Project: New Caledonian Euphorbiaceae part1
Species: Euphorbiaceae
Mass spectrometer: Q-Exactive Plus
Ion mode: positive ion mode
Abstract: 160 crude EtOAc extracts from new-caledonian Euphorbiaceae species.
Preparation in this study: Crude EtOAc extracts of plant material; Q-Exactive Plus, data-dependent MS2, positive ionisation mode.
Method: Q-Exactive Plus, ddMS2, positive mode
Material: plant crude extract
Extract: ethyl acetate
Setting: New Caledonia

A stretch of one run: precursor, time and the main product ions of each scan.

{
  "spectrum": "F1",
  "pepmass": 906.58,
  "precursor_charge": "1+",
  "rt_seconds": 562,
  "MZ": [493.2228,567.2600,568.2634,569.2667,595.2543,596.2578,626.2731,627.2803,628.2840,629.2880],
  "abundance": [792,8057,4714,696,1542,1259,2209,10000,5020,626]
}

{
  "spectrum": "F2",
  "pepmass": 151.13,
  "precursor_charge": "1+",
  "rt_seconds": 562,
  "MZ": [67.0299,67.0550,95.0862,105.0705,110.0719,111.0798,123.0809,124.0859,135.1045,151.1315],
  "abundance": [334,828,2670,448,867,1004,4583,340,964,10000]
}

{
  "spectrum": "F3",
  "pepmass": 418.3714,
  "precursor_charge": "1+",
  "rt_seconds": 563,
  "MZ": [57.0706,150.0677,151.0754,152.0789,153.0814,177.0910,178.0941,191.1068,192.1101,418.3728],
  "abundance": [666,7114,10000,5298,822,464,463,3140,2764,927]
}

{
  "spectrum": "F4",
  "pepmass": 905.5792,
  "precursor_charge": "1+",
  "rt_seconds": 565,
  "MZ": [493.2213,538.2562,539.2652,567.2603,568.2639,595.2556,596.2582,626.2736,627.2811,628.2856],
  "abundance": [812,657,656,10000,2178,2255,780,3040,8013,1768]
}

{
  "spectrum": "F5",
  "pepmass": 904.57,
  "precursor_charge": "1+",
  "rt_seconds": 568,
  "MZ": [503.2439,504.2469,521.2551,522.2590,537.2502,538.2561,539.2606,547.2352,565.2441,566.2473],
  "abundance": [5439,3069,2856,1841,6255,10000,4138,1748,5469,3240]
}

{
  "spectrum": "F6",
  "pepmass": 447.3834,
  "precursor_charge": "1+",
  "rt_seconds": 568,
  "MZ": [57.0706,69.0704,71.0861,107.0856,135.0804,163.0752,165.0909,166.0942,181.0857,205.1219],
  "abundance": [777,589,772,798,4250,3203,10000,746,1100,561]
}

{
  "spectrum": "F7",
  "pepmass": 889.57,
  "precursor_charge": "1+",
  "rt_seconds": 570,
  "MZ": [486.2397,504.2478,516.2480,531.2397,532.2427,533.2464,550.2539,559.2343,560.2377,592.2640],
  "abundance": [2542,3733,3870,6133,10000,3386,2717,3301,5820,3491]
}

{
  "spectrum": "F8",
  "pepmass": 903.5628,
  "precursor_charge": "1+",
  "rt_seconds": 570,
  "MZ": [503.2437,504.2473,521.2542,537.2493,538.2563,539.2598,547.2338,565.2436,566.2471,607.2526],
  "abundance": [6860,1632,4038,7603,10000,1887,2383,7339,1915,1674]
}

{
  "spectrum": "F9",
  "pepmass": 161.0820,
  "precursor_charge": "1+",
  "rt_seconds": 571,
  "MZ": [68.0501,79.0295,80.0373,93.0450,105.0702,119.0857,120.0557,121.0636,134.0713,161.0820],
  "abundance": [1439,2189,1356,2476,930,991,6519,5498,1766,10000]
}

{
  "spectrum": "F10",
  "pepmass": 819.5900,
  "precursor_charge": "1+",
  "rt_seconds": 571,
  "MZ": [93.0703,109.1014,121.1016,187.0365,188.0408,655.4331,655.5425,656.5453,671.5368,819.5844],
  "abundance": [236,301,296,5566,273,346,10000,2981,379,842]
}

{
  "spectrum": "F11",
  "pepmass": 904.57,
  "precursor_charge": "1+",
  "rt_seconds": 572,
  "MZ": [503.2446,504.2485,521.2551,522.2584,537.2501,538.2562,539.2606,547.2339,565.2448,566.2482],
  "abundance": [5674,3357,3218,1708,5698,10000,4319,1929,5796,3613]
}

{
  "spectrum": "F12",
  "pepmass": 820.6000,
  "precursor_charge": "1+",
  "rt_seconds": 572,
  "MZ": [81.0701,93.0703,187.0363,188.0402,351.2671,655.5435,656.5452,657.5406,671.5352,672.5419],
  "abundance": [473,436,8682,1384,487,10000,7515,518,1632,441]
}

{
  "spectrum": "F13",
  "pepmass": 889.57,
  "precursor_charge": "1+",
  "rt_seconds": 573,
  "MZ": [486.2386,504.2479,516.2470,531.2390,532.2422,533.2455,550.2530,559.2337,560.2369,592.2627],
  "abundance": [2330,3401,3425,5757,10000,3203,2771,2893,5068,3425]
}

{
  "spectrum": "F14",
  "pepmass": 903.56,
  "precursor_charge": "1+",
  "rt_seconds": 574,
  "MZ": [63.9120,503.2446,521.2568,537.2500,538.2571,539.2626,547.2347,565.2445,566.2470,607.2548],
  "abundance": [2079,6392,3018,6558,10000,1445,2566,7373,1710,1815]
}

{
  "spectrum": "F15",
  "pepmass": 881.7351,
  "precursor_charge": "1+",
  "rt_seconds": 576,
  "MZ": [63.8971,186.0651,187.0364,452.3624,453.3665],
  "abundance": [482,1653,557,10000,1854]
}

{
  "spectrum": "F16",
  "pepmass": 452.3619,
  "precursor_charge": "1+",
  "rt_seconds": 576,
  "MZ": [51.0008,186.0651,187.0367,187.0682,188.0423,308.8087,318.7910,391.7845,452.3622],
  "abundance": [276,8037,10000,1610,574,585,423,373,7065]
}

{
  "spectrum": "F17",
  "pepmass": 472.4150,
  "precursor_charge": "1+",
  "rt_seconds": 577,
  "MZ": [57.0706,69.0705,71.0861,83.0860,149.0960,152.1069,164.1069,165.0910,194.1176,206.1176],
  "abundance": [2335,1830,2271,1469,2231,1373,5225,10000,9727,9424]
}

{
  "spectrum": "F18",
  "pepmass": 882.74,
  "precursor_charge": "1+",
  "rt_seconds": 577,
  "MZ": [186.0652,187.0364,187.0676,452.3626,453.3672,454.3706],
  "abundance": [2090,1445,269,10000,4482,421]
}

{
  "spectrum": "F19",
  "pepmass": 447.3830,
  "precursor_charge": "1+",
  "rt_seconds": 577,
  "MZ": [57.0706,69.0705,71.0861,83.0861,135.0804,163.0752,163.1117,165.0910,177.0905,205.1221],
  "abundance": [2139,1631,1541,1143,2004,1169,1149,10000,1130,1018]
}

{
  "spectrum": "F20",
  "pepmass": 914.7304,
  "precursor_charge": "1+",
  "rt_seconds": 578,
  "MZ": [186.0651,187.0366,202.0597,219.0628,452.3624,453.3707,483.3472,484.3473,485.3600,486.3640],
  "abundance": [1990,809,1686,2098,10000,1901,977,1044,8467,1328]
}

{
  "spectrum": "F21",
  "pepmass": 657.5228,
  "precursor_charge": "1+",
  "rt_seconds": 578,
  "MZ": [63.9823,63.9861,80.0238,148.0860,215.1402,233.1520,353.2449,557.4318,625.4877,657.5234],
  "abundance": [3352,1479,1519,691,519,593,1560,1218,486,10000]
}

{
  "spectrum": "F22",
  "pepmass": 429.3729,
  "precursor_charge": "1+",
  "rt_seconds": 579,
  "MZ": [57.0706,71.0861,85.1016,95.0859,149.0960,163.1118,165.0910,177.0910,191.1065,205.1221],
  "abundance": [1910,1729,903,660,1074,1617,10000,1404,1357,1276]
}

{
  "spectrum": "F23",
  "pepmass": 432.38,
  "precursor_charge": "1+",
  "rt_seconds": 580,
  "MZ": [57.0705,71.0860,164.0831,165.0907,166.0942,167.0963,178.0943,192.1098,205.1223,206.1253],
  "abundance": [1346,1144,2659,10000,6675,1753,672,655,717,1026]
}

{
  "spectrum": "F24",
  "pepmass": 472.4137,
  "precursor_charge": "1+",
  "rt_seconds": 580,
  "MZ": [57.0706,69.0705,71.0862,83.0859,85.1015,149.0959,164.1067,165.0910,194.1177,206.1175],
  "abundance": [2144,2056,1580,1344,1371,1819,3413,10000,6768,6362]
}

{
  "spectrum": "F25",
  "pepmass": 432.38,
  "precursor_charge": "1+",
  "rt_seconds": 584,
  "MZ": [57.0706,71.0861,164.0831,164.1142,165.0908,166.0943,167.0963,178.0943,205.1222,206.1254],
  "abundance": [1063,798,3210,500,10000,6396,1327,584,820,859]
}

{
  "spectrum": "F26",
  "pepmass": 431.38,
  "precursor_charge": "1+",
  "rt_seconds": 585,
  "MZ": [57.0706,71.0861,163.1117,164.0832,164.1145,165.0909,166.0943,177.0911,191.1065,205.1222],
  "abundance": [1118,831,699,3015,518,10000,3474,624,610,1153]
}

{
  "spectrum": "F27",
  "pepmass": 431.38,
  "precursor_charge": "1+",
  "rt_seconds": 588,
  "MZ": [57.0706,71.0861,163.1117,164.0831,165.0909,166.0942,177.0909,191.1064,205.1222,206.1255],
  "abundance": [959,723,526,3511,10000,3159,537,466,924,567]
}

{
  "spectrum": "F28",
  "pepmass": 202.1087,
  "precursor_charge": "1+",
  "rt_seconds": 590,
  "MZ": [79.0298,93.0450,120.0558,121.0639,134.0710,159.1166,161.0821,162.0876,179.0927,202.1085],
  "abundance": [461,689,1788,430,383,390,10000,468,700,1462]
}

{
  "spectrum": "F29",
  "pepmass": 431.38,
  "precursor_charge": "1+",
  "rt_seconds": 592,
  "MZ": [57.0706,71.0861,163.1118,164.0832,165.0909,166.0943,177.0909,205.1223,206.1257,431.3840],
  "abundance": [744,505,394,3792,10000,2803,455,1064,442,525]
}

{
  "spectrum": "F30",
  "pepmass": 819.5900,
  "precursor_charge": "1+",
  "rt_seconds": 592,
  "MZ": [81.0704,95.0861,107.0862,121.1013,187.0365,655.5430,656.5479,656.6458,671.5312,819.5860],
  "abundance": [459,859,302,412,4016,10000,2498,371,284,1448]
}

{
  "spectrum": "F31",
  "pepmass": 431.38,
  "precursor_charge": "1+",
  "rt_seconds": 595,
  "MZ": [57.0705,71.0860,163.1116,164.0829,165.0908,166.0942,177.0907,205.1220,206.1254,431.3822],
  "abundance": [975,610,425,3159,10000,3010,472,1055,521,468]
}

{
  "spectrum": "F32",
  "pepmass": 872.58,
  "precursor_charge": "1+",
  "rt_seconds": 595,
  "MZ": [459.2176,460.2223,461.2292,533.2543,534.2574,535.2626,592.2679,593.2746,594.2783,595.2807],
  "abundance": [983,1000,538,9146,4868,624,2610,10000,5435,760]
}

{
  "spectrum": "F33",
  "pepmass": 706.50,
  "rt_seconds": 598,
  "MZ": [57.0706,327.0775,383.1401,384.1450,439.2033,440.2069,495.2658,496.2694,551.3290,552.3359],
  "abundance": [535,150,1317,130,4824,690,10000,1595,1163,192]
}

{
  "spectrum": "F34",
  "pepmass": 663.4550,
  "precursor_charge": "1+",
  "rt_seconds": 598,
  "MZ": [57.0706,327.0773,383.1406,384.1438,439.2032,440.2066,495.2658,496.2689,551.3281,663.4628],
  "abundance": [1445,969,4260,467,10000,1298,9629,1433,376,254]
}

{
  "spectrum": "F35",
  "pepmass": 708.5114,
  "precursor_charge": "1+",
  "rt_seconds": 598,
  "MZ": [57.0706,383.1407,384.1436,439.2031,440.2067,495.2658,496.2693,497.2726,551.3286,552.3318],
  "abundance": [616,1388,464,5181,2244,10000,5156,887,1283,776]
}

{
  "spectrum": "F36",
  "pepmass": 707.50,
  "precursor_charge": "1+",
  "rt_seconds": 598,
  "MZ": [57.0706,383.1407,384.1441,439.2033,440.2070,495.2660,496.2693,497.2737,551.3286,552.3322],
  "abundance": [579,1237,208,4998,1110,10000,2434,242,1251,320]
}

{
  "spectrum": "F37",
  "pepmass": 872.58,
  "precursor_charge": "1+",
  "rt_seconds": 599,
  "MZ": [459.2173,460.2223,461.2297,533.2548,534.2579,535.2608,592.2683,593.2750,594.2789,595.2821],
  "abundance": [1063,1091,466,8955,5093,625,2554,10000,5693,754]
}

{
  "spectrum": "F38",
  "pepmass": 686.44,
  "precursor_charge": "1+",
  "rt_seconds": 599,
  "MZ": [81.0704,95.0861,107.0859,109.1016,165.0888,187.8792,554.3506,686.4391],
  "abundance": [94,125,114,121,85,94,93,10000]
}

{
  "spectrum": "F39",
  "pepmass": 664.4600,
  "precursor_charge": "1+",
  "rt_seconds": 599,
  "MZ": [57.0705,327.0770,383.1403,384.1438,439.2029,440.2062,441.2090,495.2655,496.2690,497.2731],
  "abundance": [1786,1327,5088,1698,10000,4373,286,8447,5029,509]
}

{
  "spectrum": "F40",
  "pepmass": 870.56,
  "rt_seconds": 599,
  "MZ": [459.2171,460.2242,461.2323,492.2520,519.2381,531.2393,532.2454,533.2545,592.2676,593.2753],
  "abundance": [1388,570,287,347,683,345,355,9966,3560,10000]
}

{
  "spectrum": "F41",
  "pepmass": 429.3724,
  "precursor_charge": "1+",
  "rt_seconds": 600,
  "MZ": [57.0705,71.0861,85.1015,149.0961,163.1115,164.0831,165.0909,177.0908,191.1065,205.1220],
  "abundance": [1487,1395,665,914,1550,1252,10000,1284,1188,1318]
}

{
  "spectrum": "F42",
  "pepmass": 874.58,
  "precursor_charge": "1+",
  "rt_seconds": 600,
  "MZ": [460.2213,461.2258,533.2543,534.2576,535.2607,536.2639,593.2729,594.2775,595.2813,596.2843],
  "abundance": [1302,1368,2825,8447,8252,1802,3911,10000,9619,2434]
}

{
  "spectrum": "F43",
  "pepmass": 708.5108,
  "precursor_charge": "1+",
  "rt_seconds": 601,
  "MZ": [57.0706,383.1405,384.1469,439.2031,440.2055,495.2657,496.2693,497.2729,551.3289,552.3310],
  "abundance": [521,1184,311,5103,1079,10000,3047,353,1322,351]
}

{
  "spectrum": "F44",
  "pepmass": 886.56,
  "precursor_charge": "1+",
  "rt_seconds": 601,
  "MZ": [503.2456,521.2598,531.2393,547.2332,548.2395,549.2495,559.2341,591.2598,608.2616,609.2701],
  "abundance": [5972,3093,7275,4006,3396,10000,4197,5010,4436,7119]
}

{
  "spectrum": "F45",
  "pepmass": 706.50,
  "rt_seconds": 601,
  "MZ": [57.0706,383.1416,439.2030,440.2096,495.2658,496.2700,551.3272,552.3299],
  "abundance": [625,1342,5283,608,10000,1593,986,112]
}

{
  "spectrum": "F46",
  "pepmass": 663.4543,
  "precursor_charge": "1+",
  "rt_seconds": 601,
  "MZ": [57.0705,95.0858,327.0780,383.1407,384.1436,439.2032,440.2077,495.2656,496.2700,663.4606],
  "abundance": [1469,341,743,4246,418,10000,1366,9111,1448,928]
}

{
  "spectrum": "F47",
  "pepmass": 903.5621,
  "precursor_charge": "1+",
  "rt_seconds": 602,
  "MZ": [459.2188,519.2418,531.2404,533.2565,537.2524,565.2455,591.2615,592.2684,597.2726,625.2653],
  "abundance": [3721,5981,5278,4656,4348,10000,3777,6694,4077,6890]
}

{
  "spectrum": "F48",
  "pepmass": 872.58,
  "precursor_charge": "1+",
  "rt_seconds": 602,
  "MZ": [459.2181,460.2237,461.2316,533.2555,534.2585,535.2617,592.2687,593.2758,594.2797,595.2827],
  "abundance": [1013,1044,524,9116,5254,625,2771,10000,5850,811]
}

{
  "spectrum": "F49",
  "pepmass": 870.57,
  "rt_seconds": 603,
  "MZ": [459.2180,460.2253,461.2336,492.2531,519.2394,531.2405,532.2466,533.2555,592.2689,593.2766],
  "abundance": [1387,604,297,368,684,356,343,10000,3491,9849]
}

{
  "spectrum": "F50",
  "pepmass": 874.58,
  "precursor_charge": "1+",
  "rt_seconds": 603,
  "MZ": [460.2221,461.2268,533.2554,534.2585,535.2617,536.2645,593.2741,594.2787,595.2825,596.2852],
  "abundance": [1257,1328,3037,8403,8120,1584,3992,10000,9224,2174]
}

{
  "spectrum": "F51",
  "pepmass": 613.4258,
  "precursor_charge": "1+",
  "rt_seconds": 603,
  "MZ": [55.0550,81.0704,93.0703,95.0860,105.0704,107.0859,109.1015,119.0859,121.1014,145.1013],
  "abundance": [4648,5342,7344,8403,5337,7554,5879,10000,8110,6440]
}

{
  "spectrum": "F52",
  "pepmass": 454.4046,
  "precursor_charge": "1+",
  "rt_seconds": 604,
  "MZ": [55.0551,57.0707,60.0452,69.0705,81.0705,83.0861,97.1017,318.7927,336.8033,454.4051],
  "abundance": [709,573,1205,1393,927,4275,526,594,562,10000]
}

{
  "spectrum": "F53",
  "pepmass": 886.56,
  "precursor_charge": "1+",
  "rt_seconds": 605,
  "MZ": [475.2108,503.2462,531.2392,547.2339,548.2397,549.2497,559.2341,591.2606,608.2619,609.2703],
  "abundance": [3010,4841,6147,4575,3320,10000,3452,3950,4468,6567]
}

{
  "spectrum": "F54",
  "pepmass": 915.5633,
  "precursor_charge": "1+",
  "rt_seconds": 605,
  "MZ": [531.2391,549.2499,550.2524,577.2445,578.2474,591.2601,608.2632,609.2698,610.2735,637.2648],
  "abundance": [4141,9922,2070,10000,2052,2822,3848,8042,1750,3491]
}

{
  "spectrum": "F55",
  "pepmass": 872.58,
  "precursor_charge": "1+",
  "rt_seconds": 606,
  "MZ": [459.2175,460.2230,461.2320,533.2548,534.2577,535.2606,592.2682,593.2751,594.2788,595.2805],
  "abundance": [1169,939,539,9463,5054,525,2805,10000,5264,569]
}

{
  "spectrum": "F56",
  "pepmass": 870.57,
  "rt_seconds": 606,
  "MZ": [459.2173,460.2244,461.2325,492.2523,519.2383,531.2397,532.2457,533.2546,592.2678,593.2756],
  "abundance": [1449,606,323,373,690,359,364,10000,3384,9736]
}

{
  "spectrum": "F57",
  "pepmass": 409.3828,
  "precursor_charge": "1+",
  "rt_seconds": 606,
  "MZ": [81.0704,95.0859,107.0858,109.1014,121.1013,123.1170,135.1169,137.1325,149.1325,231.2106],
  "abundance": [5288,10000,2646,6738,3325,3577,2703,5425,3569,2095]
}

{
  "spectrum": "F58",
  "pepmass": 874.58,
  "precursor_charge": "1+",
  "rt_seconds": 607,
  "MZ": [460.2216,461.2262,533.2544,534.2578,535.2608,536.2636,593.2728,594.2776,595.2813,596.2841],
  "abundance": [1205,1354,2969,8530,8281,1810,3967,10000,9751,2443]
}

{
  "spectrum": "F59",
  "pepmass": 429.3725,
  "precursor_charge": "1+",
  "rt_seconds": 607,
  "MZ": [57.0706,71.0861,85.1017,149.0960,163.1116,164.0831,165.0910,177.0910,191.1066,205.1223],
  "abundance": [1552,1284,764,1230,1555,851,10000,1222,1240,1257]
}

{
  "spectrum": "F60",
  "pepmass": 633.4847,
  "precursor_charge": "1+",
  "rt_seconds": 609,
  "MZ": [67.0550,95.0859,107.0858,147.0415,204.1120,205.1156,222.1223,367.1864,452.3607,633.4849],
  "abundance": [405,564,396,1698,8745,1050,382,1970,388,10000]
}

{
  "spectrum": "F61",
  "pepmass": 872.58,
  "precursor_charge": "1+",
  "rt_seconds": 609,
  "MZ": [459.2169,460.2227,461.2303,533.2546,534.2576,535.2620,592.2677,593.2747,594.2785,595.2819],
  "abundance": [1101,1017,639,9302,5103,640,2668,10000,5532,682]
}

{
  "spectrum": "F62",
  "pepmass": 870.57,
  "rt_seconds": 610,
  "MZ": [459.2182,460.2254,461.2336,492.2532,519.2396,531.2404,532.2465,533.2559,592.2691,593.2769],
  "abundance": [1451,606,304,367,745,485,440,10000,3430,9814]
}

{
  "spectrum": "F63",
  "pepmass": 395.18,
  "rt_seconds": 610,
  "MZ": [57.0705,81.0705,83.0860,95.0862,96.0812,98.0970,109.1017,182.1543,311.1178,312.1212],
  "abundance": [445,518,453,527,402,10000,504,1692,5454,720]
}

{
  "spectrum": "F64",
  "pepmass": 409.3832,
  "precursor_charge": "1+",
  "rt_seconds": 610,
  "MZ": [69.0705,81.0704,95.0859,109.1014,121.1014,123.1169,135.1171,137.1324,149.1325,203.1794],
  "abundance": [2104,4626,10000,9907,3157,4004,3147,5439,3401,2052]
}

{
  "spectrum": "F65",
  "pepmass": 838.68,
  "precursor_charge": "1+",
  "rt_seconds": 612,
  "MZ": [81.0703,91.8596,95.0859,107.0858,175.1094,245.1510,533.3989,541.4283,812.5643,838.6810],
  "abundance": [803,430,526,478,484,526,495,455,407,10000]
}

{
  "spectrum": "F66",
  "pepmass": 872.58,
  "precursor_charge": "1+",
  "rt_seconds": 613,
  "MZ": [459.2169,460.2217,461.2294,533.2543,534.2572,535.2593,592.2673,593.2745,594.2780,595.2806],
  "abundance": [1133,993,565,9263,5010,523,2522,10000,5532,626]
}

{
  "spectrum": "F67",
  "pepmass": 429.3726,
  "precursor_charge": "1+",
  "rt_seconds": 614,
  "MZ": [57.0706,71.0861,85.1016,149.0960,163.1116,164.0832,165.0909,177.0910,191.1065,205.1222],
  "abundance": [1681,1284,635,964,1481,809,10000,1238,1254,1263]
}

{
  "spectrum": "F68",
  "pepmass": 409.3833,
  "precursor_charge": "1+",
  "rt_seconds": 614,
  "MZ": [69.0704,81.0704,95.0858,109.1014,121.1014,123.1168,135.1167,137.1322,149.1323,203.1796],
  "abundance": [2333,4141,10000,9380,3625,4573,2715,4629,3711,2369]
}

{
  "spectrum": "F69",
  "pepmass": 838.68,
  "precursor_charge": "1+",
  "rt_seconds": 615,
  "MZ": [81.0702,93.0700,95.0860,107.0855,176.1167,177.0883,229.8521,394.3055,596.0128,838.6799],
  "abundance": [880,892,814,619,624,578,787,525,475,10000]
}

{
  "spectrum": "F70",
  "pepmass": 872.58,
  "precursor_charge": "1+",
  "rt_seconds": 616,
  "MZ": [63.9828,459.2172,460.2222,461.2253,533.2543,534.2569,592.2670,593.2744,594.2782,595.2815],
  "abundance": [1180,1357,1065,560,8877,5464,3079,10000,5625,692]
}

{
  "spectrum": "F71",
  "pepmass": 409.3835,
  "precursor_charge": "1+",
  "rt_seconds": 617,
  "MZ": [81.0704,95.0859,107.0858,109.1014,121.1013,123.1169,135.1168,137.1324,149.1324,231.2105],
  "abundance": [4990,10000,2256,5488,3342,3354,2595,6577,3264,2922]
}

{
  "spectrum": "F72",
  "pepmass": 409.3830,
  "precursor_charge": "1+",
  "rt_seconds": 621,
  "MZ": [81.0704,95.0859,107.0858,109.1014,121.1013,123.1169,135.1168,137.1324,149.1324,231.2105],
  "abundance": [5552,10000,3000,5439,3391,3684,2502,6489,3044,2612]
}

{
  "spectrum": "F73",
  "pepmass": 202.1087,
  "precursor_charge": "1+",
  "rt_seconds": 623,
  "MZ": [79.0294,93.0450,120.0557,121.0635,134.0711,145.1008,161.0820,162.0866,179.0927,202.1088],
  "abundance": [439,379,1599,410,346,326,10000,581,575,1122]
}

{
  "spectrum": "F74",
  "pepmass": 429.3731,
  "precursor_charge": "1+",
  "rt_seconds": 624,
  "MZ": [57.0705,71.0860,85.1015,149.0958,163.1114,164.0829,165.0908,177.0907,191.1062,205.1220],
  "abundance": [1842,1478,698,1063,1581,967,10000,1411,1205,1273]
}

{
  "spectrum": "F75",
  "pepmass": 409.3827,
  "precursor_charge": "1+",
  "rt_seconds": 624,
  "MZ": [69.0704,81.0703,95.0857,107.0856,109.1012,121.1012,123.1167,135.1168,137.1322,149.1323],
  "abundance": [2588,5405,10000,3252,6479,3713,3772,3206,5605,3765]
}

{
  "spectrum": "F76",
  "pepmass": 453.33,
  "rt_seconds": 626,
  "MZ": [187.0364,208.8830,226.8928,285.8154,291.8046,308.8076,318.7915,325.8099,336.8021,381.7998],
  "abundance": [4016,2275,2318,2852,2529,6816,10000,2805,9780,2313]
}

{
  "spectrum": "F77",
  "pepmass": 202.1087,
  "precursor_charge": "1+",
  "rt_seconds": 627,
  "MZ": [64.0340,79.0294,93.0450,120.0556,134.0710,145.1006,161.0819,162.0872,179.0932,202.1082],
  "abundance": [927,548,522,1700,408,366,10000,379,591,1344]
}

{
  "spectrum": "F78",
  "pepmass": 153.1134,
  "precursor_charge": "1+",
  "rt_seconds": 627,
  "MZ": [70.0656,71.0607,85.0764,95.0606,109.0760,110.0717,111.0917,112.0871,136.0867,153.1130],
  "abundance": [1631,1307,1248,2927,1035,1478,3508,7852,5801,10000]
}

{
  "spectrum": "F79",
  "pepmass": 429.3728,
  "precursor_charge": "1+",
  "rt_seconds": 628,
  "MZ": [57.0706,71.0861,85.1016,149.0959,163.1114,164.0832,165.0909,177.0910,191.1067,205.1222],
  "abundance": [1737,1464,685,963,1570,1097,10000,1346,1208,1246]
}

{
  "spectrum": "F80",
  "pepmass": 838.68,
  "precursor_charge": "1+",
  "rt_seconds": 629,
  "MZ": [69.0705,81.0705,98.8712,119.0858,175.1089,207.0004,245.1496,313.2121,462.0095,838.6853],
  "abundance": [475,872,426,435,516,453,519,508,446,10000]
}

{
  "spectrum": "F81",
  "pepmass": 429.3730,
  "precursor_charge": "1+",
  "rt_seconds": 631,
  "MZ": [57.0706,71.0861,85.1016,149.0959,163.1114,164.0832,165.0909,177.0908,191.1065,205.1222],
  "abundance": [1704,1390,940,1053,1621,916,10000,1254,1456,1660]
}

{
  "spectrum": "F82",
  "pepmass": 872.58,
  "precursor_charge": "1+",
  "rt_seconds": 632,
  "MZ": [459.2176,460.2230,461.2302,519.2400,533.2543,534.2576,535.2627,592.2686,593.2745,594.2780],
  "abundance": [1301,1216,665,522,10000,5864,645,2803,8242,4316]
}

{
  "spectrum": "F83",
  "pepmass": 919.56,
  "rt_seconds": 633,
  "MZ": [475.2115,477.2708,491.2453,492.2490,503.2452,506.2674,518.2310,519.2795,535.2653,563.2672],
  "abundance": [2603,4958,10000,2549,4678,2520,4436,6182,3855,6841]
}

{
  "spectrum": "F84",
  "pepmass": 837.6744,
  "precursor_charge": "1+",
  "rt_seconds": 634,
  "MZ": [81.0705,95.0862,108.0548,175.1099,245.1517,262.2535,397.2710,441.2840,533.3962,837.6806],
  "abundance": [481,404,381,456,1404,793,820,453,312,10000]
}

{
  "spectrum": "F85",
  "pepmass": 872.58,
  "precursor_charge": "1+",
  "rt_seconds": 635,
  "MZ": [459.2182,460.2238,461.2314,519.2402,533.2560,534.2591,535.2626,592.2694,593.2761,594.2803],
  "abundance": [1271,1160,652,548,10000,5547,665,2910,7266,3826]
}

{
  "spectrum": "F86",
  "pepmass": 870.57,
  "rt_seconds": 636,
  "MZ": [459.2176,460.2240,492.2526,519.2388,531.2398,532.2462,533.2550,577.2460,592.2681,593.2759],
  "abundance": [1531,585,327,801,428,422,10000,293,3518,5981]
}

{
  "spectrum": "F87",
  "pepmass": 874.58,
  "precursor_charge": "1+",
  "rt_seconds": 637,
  "MZ": [460.2214,461.2260,533.2549,534.2577,535.2610,536.2637,593.2724,594.2775,595.2813,596.2850],
  "abundance": [1445,1577,3398,10000,9341,1871,3792,8311,6592,1353]
}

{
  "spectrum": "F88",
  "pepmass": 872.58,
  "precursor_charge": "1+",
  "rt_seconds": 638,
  "MZ": [459.2181,460.2227,461.2311,519.2391,533.2552,534.2584,535.2617,592.2684,593.2751,594.2791],
  "abundance": [1273,1137,680,619,10000,5850,703,2937,7563,3826]
}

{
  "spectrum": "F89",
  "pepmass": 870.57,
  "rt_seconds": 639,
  "MZ": [459.2173,460.2236,461.2317,492.2516,519.2381,531.2393,532.2455,533.2545,592.2675,593.2753],
  "abundance": [1517,605,287,393,784,432,389,10000,3572,5879]
}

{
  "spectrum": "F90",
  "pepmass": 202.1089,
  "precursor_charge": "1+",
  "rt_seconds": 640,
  "MZ": [79.0297,93.0452,119.0608,120.0558,121.0636,134.0716,161.0822,162.0873,179.0923,202.1086],
  "abundance": [505,431,372,1595,325,475,10000,508,506,1177]
}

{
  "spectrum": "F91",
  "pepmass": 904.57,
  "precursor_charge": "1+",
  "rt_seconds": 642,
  "MZ": [460.2249,461.2299,492.2549,493.2566,505.2217,519.2388,520.2444,531.2397,825.5307,826.5350],
  "abundance": [10000,5327,5854,2927,2888,6182,4209,2498,3831,4329]
}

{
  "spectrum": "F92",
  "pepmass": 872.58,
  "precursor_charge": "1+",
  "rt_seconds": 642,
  "MZ": [459.2178,460.2226,461.2303,519.2375,533.2549,534.2579,535.2612,592.2681,593.2747,594.2789],
  "abundance": [1405,1181,594,533,10000,5771,665,3040,7559,3870]
}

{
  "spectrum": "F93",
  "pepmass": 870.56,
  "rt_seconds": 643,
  "MZ": [459.2173,460.2239,461.2312,492.2516,519.2386,531.2391,532.2452,533.2545,592.2675,593.2754],
  "abundance": [1641,652,283,412,800,488,419,10000,3589,5981]
}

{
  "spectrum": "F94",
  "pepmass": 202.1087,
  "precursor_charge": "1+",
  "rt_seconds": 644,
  "MZ": [79.0295,93.0450,119.0604,120.0558,121.0641,134.0711,161.0820,162.0881,179.0925,202.1086],
  "abundance": [585,487,268,1538,431,367,10000,382,669,1379]
}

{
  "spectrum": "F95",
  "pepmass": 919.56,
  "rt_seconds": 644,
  "MZ": [476.2602,485.2331,503.2438,504.2507,513.2267,515.2436,531.2388,532.2427,559.2326,591.2593],
  "abundance": [1746,2053,2617,1493,1478,2869,10000,1797,4885,4243]
}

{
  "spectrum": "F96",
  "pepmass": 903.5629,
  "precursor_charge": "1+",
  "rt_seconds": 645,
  "MZ": [459.2158,460.2249,461.2301,492.2520,505.2207,519.2385,520.2441,547.2740,635.2855,825.5302],
  "abundance": [2600,10000,3149,6875,2971,6206,3259,1909,2253,2683]
}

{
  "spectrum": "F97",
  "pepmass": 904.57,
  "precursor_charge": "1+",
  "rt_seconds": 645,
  "MZ": [459.2169,460.2244,461.2292,492.2517,493.2548,505.2207,519.2380,520.2426,533.2544,547.2741],
  "abundance": [2356,10000,5483,6367,3213,2817,5649,4519,1953,2014]
}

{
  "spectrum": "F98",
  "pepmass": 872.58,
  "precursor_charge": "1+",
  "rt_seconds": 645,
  "MZ": [459.2170,460.2225,461.2303,533.2548,534.2579,535.2621,592.2682,593.2747,594.2787,595.2818],
  "abundance": [1259,1177,549,10000,5859,776,3108,7607,3767,534]
}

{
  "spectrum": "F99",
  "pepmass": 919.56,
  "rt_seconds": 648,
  "MZ": [476.2568,485.2333,503.2437,504.2496,513.2285,515.2433,531.2385,532.2430,559.2329,591.2602],
  "abundance": [2140,1971,3452,1688,1685,3076,10000,2045,4700,4734]
}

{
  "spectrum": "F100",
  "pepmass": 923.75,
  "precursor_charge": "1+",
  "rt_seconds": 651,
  "MZ": [193.1203,219.1354,261.1820,263.1615,345.2388,351.2141,823.6562,891.7135,905.7208,923.7462],
  "abundance": [1227,630,1604,609,1284,706,1301,2742,662,10000]
}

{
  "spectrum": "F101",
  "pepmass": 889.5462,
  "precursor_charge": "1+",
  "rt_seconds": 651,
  "MZ": [69.0702,487.2121,505.2230,517.2245,533.2175,534.2194,551.2244,561.2125,593.2385,611.2527],
  "abundance": [554,1399,1490,1420,10000,2321,659,2308,1880,880]
}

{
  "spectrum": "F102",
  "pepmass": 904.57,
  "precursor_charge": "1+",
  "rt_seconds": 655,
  "MZ": [459.2170,460.2220,473.2334,474.2361,487.2500,515.2444,516.2480,547.2720,575.2651,576.2687],
  "abundance": [4209,2693,8594,4175,3247,6870,4319,2571,10000,6626]
}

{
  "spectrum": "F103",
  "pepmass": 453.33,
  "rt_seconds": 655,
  "MZ": [187.0369,208.8834,226.8932,285.8155,308.8073,318.7919,325.8107,326.8170,336.8024,363.7907],
  "abundance": [1957,1702,2446,2791,7188,9595,2803,2316,10000,1713]
}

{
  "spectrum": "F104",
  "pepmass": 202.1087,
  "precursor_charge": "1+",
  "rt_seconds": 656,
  "MZ": [79.0294,93.0452,114.9565,120.0558,121.0643,134.0710,161.0822,162.0873,179.0926,202.1086],
  "abundance": [381,493,287,1633,477,391,10000,378,639,1186]
}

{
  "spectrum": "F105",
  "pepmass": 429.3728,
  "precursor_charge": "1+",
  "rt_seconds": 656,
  "MZ": [57.0706,71.0861,85.1017,149.0959,163.1116,165.0909,177.0907,191.1065,205.1222,311.2949],
  "abundance": [1731,1469,1046,1079,1603,10000,1377,1279,1080,886]
}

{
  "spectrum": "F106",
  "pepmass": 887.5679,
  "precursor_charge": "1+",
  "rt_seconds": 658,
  "MZ": [459.2177,473.2341,515.2437,533.2552,575.2653,593.2758,809.5381,827.5467,828.5505,887.5675],
  "abundance": [4197,3176,2720,8159,4062,10000,2715,9902,3970,8667]
}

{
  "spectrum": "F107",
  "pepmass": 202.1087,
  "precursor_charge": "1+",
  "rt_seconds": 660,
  "MZ": [79.0297,93.0451,119.0606,120.0557,134.0714,145.1009,161.0821,162.0866,179.0930,202.1091],
  "abundance": [487,453,372,1456,389,337,10000,427,501,1411]
}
